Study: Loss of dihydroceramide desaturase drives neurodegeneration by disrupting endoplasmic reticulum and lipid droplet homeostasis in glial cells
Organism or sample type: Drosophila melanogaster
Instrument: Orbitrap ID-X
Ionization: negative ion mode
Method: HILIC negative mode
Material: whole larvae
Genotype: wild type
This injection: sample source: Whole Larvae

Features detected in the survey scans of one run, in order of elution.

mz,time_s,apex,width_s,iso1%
570.728,729,1.6e4,4,-
203.929,729,1.3e4,9,-
98.025,730,3.1e4,2,-
304.869,730,2.2e4,10,-
180.952,730,1.1e5,14,-
504.757,731,1.3e4,5,-
163.937,731,1.3e4,14,-
236.861,731,1.6e5,3,-
154.915,731,5.3e4,4,-
464.763,731,2.4e4,5,-
95.986,732,4.7e4,3,-
141.021,732,3.3e4,3,-
448.790,732,6.4e4,8,-
89.024,732,5.0e4,6,-
158.970,732,3.5e4,14,-
140.940,732,2.4e4,9,-
570.730,732,1.5e4,4,-
282.888,732,1.2e4,10,-
548.749,732,1.2e4,7,-
342.825,733,1.6e5,11,3
128.035,733,9.6e4,18,-
382.817,733,7.6e4,10,5
114.980,733,5.0e4,17,-
488.784,733,1.9e4,5,-
414.765,733,1.2e4,3,-
194.908,733,1.0e5,12,-
174.957,733,9.4e4,3,-
95.986,733,5.8e4,9,-
398.792,733,4.5e4,8,-
464.764,733,4.4e4,8,-
302.890,733,3.7e4,11,-
480.738,733,1.9e4,4,-
318.864,733,1.5e4,10,-
196.906,733,1.5e4,13,-
358.856,733,1.4e4,11,-
466.763,733,1.3e4,7,-
139.976,733,1.2e4,14,-
72.970,734,1.5e5,17,-
91.022,734,1.1e5,4,-
200.903,734,3.0e4,13,-
210.882,734,1.5e4,10,-
140.940,734,2.2e4,7,-
358.799,736,6.0e4,8,-
130.087,736,4.5e4,5,-
292.828,736,3.7e4,9,-
320.843,736,2.8e4,9,-
196.926,736,2.2e4,14,-
480.738,736,1.7e4,5,-
157.052,736,1.6e4,32,-
336.817,736,1.5e4,9,-
154.915,737,9.6e4,11,-
89.024,737,4.5e4,3,-
83.025,737,4.2e4,7,-
97.041,737,3.5e4,13,-
98.025,737,3.4e4,10,-
116.962,737,1.2e4,5,-
360.797,738,1.5e4,9,-
414.766,738,1.3e4,10,-
89.024,740,4.6e4,4,-
382.818,740,1.3e4,3,-
94.981,741,1.2e5,4,-
156.946,741,9.5e4,13,-
212.913,741,5.1e4,21,-
123.902,741,2.2e4,73,-
130.087,742,4.3e4,4,-
89.025,742,3.9e4,2,-
114.056,743,4.1e4,5,-
100.986,745,1.3e5,3,-
166.957,746,4.5e4,3,-
118.958,748,2.6e4,3,-
166.957,748,4.0e4,7,-
156.946,749,1.4e5,8,-
119.025,749,2.7e4,6,-
130.087,750,4.4e4,8,-
98.025,750,3.2e4,9,-
196.939,753,4.7e4,3,-
112.052,753,4.2e4,23,-
92.025,753,1.8e4,11,-
94.981,754,1.5e5,6,3
101.024,754,1.6e4,6,6
97.041,755,3.9e4,4,-
116.072,755,2.1e4,44,-
156.946,755,1.6e5,10,-
135.045,755,4.8e4,43,-
94.981,756,1.6e5,8,-
93.001,756,3.5e4,2,-
98.025,756,3.4e4,3,-
119.025,757,3.0e4,4,-
113.036,759,2.4e4,6,-
116.960,759,1.5e5,4,-
130.087,759,5.5e4,14,-
135.045,759,4.4e4,4,-
91.030,759,4.1e4,24,-
94.981,760,1.5e5,3,-
91.022,760,1.2e5,14,-
160.949,760,6.2e4,6,-
93.001,760,3.8e4,5,-
141.021,760,3.4e4,5,-
119.025,760,3.0e4,10,-
82.030,760,2.4e4,11,-
157.052,760,1.7e4,8,-
98.025,760,3.6e4,11,-
103.040,760,3.6e4,4,-
116.072,760,2.1e4,18,-
92.025,760,1.9e4,6,-
135.045,761,4.1e4,5,-
82.030,761,2.0e4,6,-
94.993,762,1.3e4,5,-
116.960,765,1.3e5,11,-
91.022,765,1.2e5,6,-
157.052,766,2.0e4,7,-
95.025,767,1.3e4,4,-
121.041,768,2.4e4,13,-
134.047,768,2.0e4,153,-
141.021,769,4.2e4,82,-
90.010,769,3.2e4,98,-
119.025,769,3.1e4,4,-
156.946,770,1.8e5,12,-
94.981,771,1.7e5,10,-
91.022,771,1.3e5,5,14
123.902,771,1.8e4,36,-
88.040,771,9.7e4,37,-
130.087,771,5.1e4,6,-
114.056,771,5.1e4,106,-
93.001,771,3.8e4,15,-
103.040,771,3.7e4,4,-
119.025,771,2.9e4,6,-
128.035,772,9.4e4,15,-
91.030,772,4.5e4,30,-
82.030,772,2.3e4,4,-
101.024,772,1.9e4,6,-
112.986,772,1.6e4,22,-
114.936,772,1.2e4,81,-
138.031,773,1.6e4,43,-
135.045,773,4.6e4,10,-
98.025,773,3.7e4,7,-
196.939,773,3.6e4,8,-
113.036,773,2.7e4,3,-
92.025,773,2.0e4,8,-
156.946,774,1.8e5,4,-
94.993,774,1.7e4,10,-
96.960,774,1.1e4,33,-
98.025,775,4.0e4,5,-
82.030,775,2.3e4,4,-
94.981,776,1.7e5,8,-
87.009,776,1.2e4,4,-
135.045,776,4.5e4,20,-
91.022,778,1.3e5,10,-
87.009,778,1.2e4,3,-
128.035,779,8.9e4,3,-
98.025,780,4.0e4,3,-
94.981,780,1.7e5,6,-
128.035,781,9.4e4,4,-
116.072,781,2.0e4,5,-
92.025,781,1.9e4,4,-
159.031,781,1.5e4,37,-
94.013,783,1.3e4,10,-
87.009,783,1.2e4,6,-
103.040,784,4.0e4,16,-
113.036,784,2.6e4,24,-
101.024,784,1.9e4,14,-
112.986,784,1.5e4,3,-
119.025,785,3.1e4,2,-
130.087,785,5.1e4,17,-
103.040,785,3.7e4,8,-
82.030,786,2.4e4,10,-
112.052,787,4.0e4,17,-
196.939,787,3.8e4,18,-
116.072,787,2.1e4,11,-
118.051,787,1.3e4,44,-
119.025,788,3.1e4,10,-
112.052,788,3.6e4,6,-
96.960,788,1.2e4,10,-
94.981,790,1.7e5,10,-
90.971,790,1.2e4,10,-
98.025,791,4.0e4,4,-
116.072,791,2.1e4,17,-
94.013,791,1.1e4,5,-
101.024,792,1.8e4,5,-
113.036,792,2.6e4,11,-
119.025,793,3.3e4,8,-
130.087,794,4.9e4,6,-
91.022,794,1.3e5,4,-
93.001,794,3.9e4,9,-
88.040,795,9.3e4,2,4
91.022,795,1.3e5,13,-
91.030,796,4.3e4,5,-
112.052,796,4.2e4,3,-
92.025,796,2.0e4,8,-
159.031,796,1.7e4,22,-
196.939,797,3.9e4,4,-
112.986,797,1.8e4,20,-
96.960,797,1.2e4,10,-
82.030,797,2.2e4,4,-
94.013,798,1.3e4,29,-
94.981,799,1.7e5,3,-
91.022,799,1.3e5,3,-
97.041,799,5.1e4,4,-
135.045,800,4.5e4,6,-
91.030,800,4.3e4,6,-
112.052,800,4.0e4,3,-
94.993,800,2.6e4,24,-
196.939,801,3.8e4,11,-
101.024,801,1.9e4,8,-
96.960,801,1.3e4,7,-
94.981,804,1.7e5,9,-
135.045,805,4.7e4,10,-
82.030,805,2.4e4,7,-
92.025,805,2.1e4,3,-
91.022,806,1.3e5,15,-
130.087,806,5.3e4,20,-
112.052,806,4.1e4,7,-
103.040,806,3.9e4,11,-
113.036,806,2.8e4,11,-
93.001,806,3.9e4,15,-
123.902,806,1.7e4,11,-
116.072,807,1.9e4,6,-
114.020,807,1.3e4,68,-
119.025,808,3.0e4,7,-
92.025,808,2.0e4,4,-
82.030,809,2.5e4,6,-
157.052,809,2.0e4,4,-
94.981,810,1.7e5,11,-
112.052,810,3.9e4,8,-
90.971,810,1.3e4,20,-
91.030,811,4.8e4,16,-
92.025,811,2.1e4,3,-
196.939,813,3.5e4,3,-
119.025,813,3.1e4,6,-
76.970,813,1.2e4,33,-
98.025,813,3.7e4,3,-
111.020,813,1.3e4,171,-
116.072,814,2.0e4,5,-
135.045,815,4.8e4,10,-
119.025,815,3.0e4,4,-
92.025,816,2.1e4,4,-
95.025,816,1.6e4,27,-
96.960,816,1.3e4,14,-
91.022,816,1.4e5,13,-
130.087,817,5.0e4,4,-
87.009,817,1.4e4,6,-
196.939,818,3.9e4,19,-
119.025,818,3.1e4,4,-
103.040,818,4.1e4,11,-
118.051,818,1.2e4,7,-
82.030,819,2.6e4,15,-
88.040,820,8.8e4,3,4
93.001,820,3.7e4,3,-
94.981,820,1.6e5,4,-
113.036,820,2.7e4,12,-
87.009,820,1.5e4,4,-
112.052,821,4.0e4,9,-
93.001,823,4.0e4,3,-
98.025,823,3.8e4,4,-
130.087,823,5.0e4,9,-
135.045,823,4.5e4,3,-
112.052,824,3.8e4,3,-
95.025,824,1.5e4,19,-
96.960,825,1.3e4,8,-
94.981,826,1.6e5,3,-
123.902,826,1.7e4,13,-
113.036,828,2.3e4,3,-
94.981,829,1.8e5,6,-
135.045,829,4.6e4,5,-
91.030,829,4.6e4,17,-
82.030,829,2.7e4,11,-
112.986,829,1.8e4,26,-
87.009,829,1.6e4,9,-
96.960,829,1.3e4,10,-
91.022,829,1.4e5,5,-
112.052,829,4.4e4,21,-
119.025,831,3.2e4,16,-
118.051,831,1.2e4,9,-
93.001,831,4.2e4,17,8
123.902,833,1.7e4,39,-
118.051,833,1.2e4,20,-
94.981,833,1.7e5,6,-
130.087,833,5.1e4,8,-
94.993,833,3.9e4,3,-
92.025,833,2.1e4,19,5
114.020,833,1.3e4,22,-
135.045,834,4.7e4,5,-
94.981,835,1.7e5,7,-
112.986,835,1.7e4,4,-
157.052,835,1.6e4,8,-
178.051,836,9.0e4,13,-
87.009,836,1.4e4,3,-
103.040,836,4.4e4,18,-
91.030,837,4.3e4,12,-
119.025,837,2.7e4,2,-
121.029,837,1.2e4,178,-
128.035,838,9.8e4,32,-
196.939,838,3.7e4,15,-
91.022,838,1.4e5,3,-
119.025,838,2.9e4,5,-
116.035,838,1.3e4,122,-
91.022,840,1.4e5,10,-
135.045,840,5.0e4,6,-
113.036,840,2.8e4,8,-
112.986,840,1.8e4,8,-
94.981,840,1.7e5,6,-
94.993,840,4.6e4,8,-
116.072,841,2.2e4,49,-
90.010,842,2.2e4,11,-
92.025,842,2.0e4,4,-
114.020,842,1.3e4,42,-
74.025,842,4.1e4,3,-
82.030,842,2.8e4,10,-
100.986,842,2.7e4,4,-
87.009,843,1.5e4,11,-
94.981,844,1.6e5,3,-
92.025,845,1.8e4,4,-
94.981,847,1.7e5,5,-
135.045,847,5.3e4,4,-
119.025,847,2.6e4,7,-
113.036,847,2.7e4,17,-
89.024,849,6.7e4,5,-
94.981,849,1.7e5,3,-
91.030,849,4.2e4,5,-
112.986,849,1.8e4,14,-
96.960,850,1.3e4,13,-
135.045,851,4.7e4,4,-
112.052,851,4.1e4,4,-
157.052,851,1.6e4,4,-
130.087,852,5.2e4,81,-
216.925,852,3.7e4,71,-
82.030,852,2.7e4,3,-
112.052,853,4.2e4,13,-
92.025,853,1.8e4,6,-
90.010,854,2.1e4,13,-
157.052,854,1.4e4,3,-
74.025,855,4.4e4,52,-
82.030,855,3.0e4,9,-
94.981,856,1.8e5,6,-
91.022,857,1.5e5,8,13
88.040,857,1.0e5,3,3
128.035,857,1.0e5,4,-
178.051,857,9.3e4,16,-
94.993,857,6.2e4,18,-
135.045,857,5.3e4,7,-
103.040,857,4.1e4,5,-
119.025,857,2.7e4,3,-
141.021,857,2.3e4,21,-
234.936,857,2.1e4,82,-
148.040,857,1.6e4,105,-
76.970,857,1.2e4,4,-
91.030,857,4.2e4,6,-
121.041,857,2.4e4,91,-
95.025,857,1.4e4,4,-
134.047,858,1.9e4,40,-
94.981,861,1.7e5,7,-
128.035,861,9.7e4,8,-
91.022,863,1.4e5,2,-
88.041,863,8.7e4,3,4
103.040,863,4.0e4,3,-
119.025,864,2.9e4,12,-
83.025,864,5.0e4,3,-
82.030,865,2.9e4,4,-
113.036,865,2.6e4,6,-
91.030,866,4.1e4,6,-
92.025,866,1.8e4,6,-
94.981,866,1.7e5,4,-
178.051,868,9.1e4,4,-
128.035,868,8.7e4,5,-
82.030,868,3.2e4,8,-
157.052,869,1.6e4,8,-
135.045,870,4.9e4,8,-
113.036,870,2.5e4,3,-
94.981,871,1.7e5,4,-
103.040,871,4.4e4,9,-
87.009,871,1.7e4,21,-
89.024,871,7.5e4,25,-
121.041,871,2.3e4,4,-
91.022,872,1.4e5,10,-
113.036,872,2.5e4,3,-
157.052,872,1.6e4,3,-
135.045,873,5.3e4,6,-
112.052,873,3.8e4,6,-
112.986,873,1.7e4,22,-
196.939,874,3.1e4,4,-
118.051,874,1.2e4,51,-
113.036,875,2.6e4,7,-
94.981,875,1.6e5,4,-
119.025,875,3.1e4,18,-
157.052,876,1.7e4,5,-
91.022,878,1.5e5,2,-
94.981,879,1.7e5,8,-
178.051,879,8.4e4,17,-
112.052,879,4.1e4,7,-
134.047,879,2.0e4,20,-
128.035,880,9.0e4,9,-
135.045,880,5.0e4,4,-
88.041,881,9.2e4,3,4
103.040,882,4.3e4,9,-
91.022,883,1.5e5,11,-
135.045,883,4.9e4,3,-
91.030,883,4.5e4,17,-
94.981,885,1.6e5,2,-
88.041,885,9.5e4,3,-
89.024,885,7.3e4,8,-
